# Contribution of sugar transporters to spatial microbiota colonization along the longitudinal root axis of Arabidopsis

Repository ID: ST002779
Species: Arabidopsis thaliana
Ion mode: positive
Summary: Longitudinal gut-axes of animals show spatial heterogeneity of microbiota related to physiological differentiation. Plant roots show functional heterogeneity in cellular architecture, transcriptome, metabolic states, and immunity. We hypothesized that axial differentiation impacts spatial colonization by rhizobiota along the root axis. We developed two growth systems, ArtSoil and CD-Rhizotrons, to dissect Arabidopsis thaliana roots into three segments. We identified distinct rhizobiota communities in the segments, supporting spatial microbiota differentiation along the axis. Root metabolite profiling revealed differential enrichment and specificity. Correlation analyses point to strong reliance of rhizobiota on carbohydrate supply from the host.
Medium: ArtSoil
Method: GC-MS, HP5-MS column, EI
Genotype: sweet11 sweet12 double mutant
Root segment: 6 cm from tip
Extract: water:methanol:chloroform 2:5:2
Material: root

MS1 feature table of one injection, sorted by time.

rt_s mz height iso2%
368 113.0 1.6e3 -
368 174.0 7.2e3 -
369 140.1 3.3e3 -
369 162.9 1.4e3 -
369 124.1 1.3e3 -
369 189.0 6.4e3 -
369 193.0 6.2e3 12
369 247.0 5.8e3 -
369 185.0 5.2e3 -
369 177.0 4.0e3 -
369 263.0 3.9e3 -
369 205.0 2.2e3 -
369 248.0 2.1e3 -
369 211.0 2.0e3 -
369 64.0 2.0e3 -
369 248.9 1.8e3 -
370 265.0 3.6e3 -
370 187.0 3.3e3 -
370 146.1 2.5e3 -
370 186.0 2.5e3 -
370 203.0 1.8e3 -
370 256.0 1.7e3 -
370 263.9 1.6e3 -
370 140.9 1.3e3 -
370 104.0 2.9e3 -
370 145.0 2.6e3 -
370 259.0 1.4e3 -
371 115.0 3.7e3 -
371 66.9 3.4e3 -
371 116.0 3.0e3 -
371 88.9 2.3e3 -
372 101.0 4.8e3 -
372 100.0 3.5e3 -
372 87.0 3.4e3 -
372 129.0 3.4e3 -
372 61.0 3.3e3 -
372 203.0 2.4e3 -
372 175.0 2.3e3 -
372 151.0 1.6e3 -
372 102.0 4.5e3 -
372 257.0 1.8e3 -
374 128.0 4.0e3 -
375 285.0 1.9e3 -
375 174.1 7.0e3 -
376 221.1 3.5e3 -
376 251.0 2.3e3 -
376 197.0 1.9e3 -
377 83.0 1.8e3 -
377 117.0 9.8e3 -
377 132.0 5.4e3 -
377 129.0 3.1e3 -
377 145.0 2.0e3 -
377 175.0 1.5e3 -
378 146.1 2.5e3 -
380 105.0 3.0e3 -
380 103.0 7.0e3 -
380 272.0 2.4e3 -
380 192.0 3.4e3 -
381 242.0 1.3e3 -
381 205.0 8.9e3 -
381 133.0 6.8e3 -
381 161.0 3.7e3 21
381 164.9 1.4e3 -
382 209.0 2.5e3 15
382 237.0 2.4e3 -
382 281.0 3.6e3 -
382 193.0 2.1e3 -
385 173.1 3.9e3 11
386 160.1 5.5e3 12
386 83.1 3.9e3 -
386 109.0 1.7e3 -
386 201.1 1.1e4 5
386 117.0 5.7e3 -
386 98.1 3.8e3 -
386 70.0 3.7e3 -
386 144.0 3.5e3 -
386 129.0 3.4e3 -
386 159.0 1.6e3 -
386 145.0 5.1e3 -
389 154.0 7.0e3 14
390 170.0 6.5e3 7
390 217.0 5.6e3 12
390 120.0 2.5e3 -
390 102.0 2.8e3 -
393 173.0 1.7e3 -
396 117.0 9.7e3 -
396 145.0 8.5e3 -
396 159.1 8.4e3 -
396 143.0 5.0e3 -
396 160.0 4.1e3 -
396 70.1 3.6e3 -
396 109.1 3.2e3 -
396 146.1 2.8e3 -
396 173.0 2.8e3 -
396 144.0 1.7e3 -
396 129.0 6.2e3 -
396 115.0 5.5e3 -
396 113.1 4.8e3 -
396 111.0 3.7e3 -
396 66.9 2.6e3 -
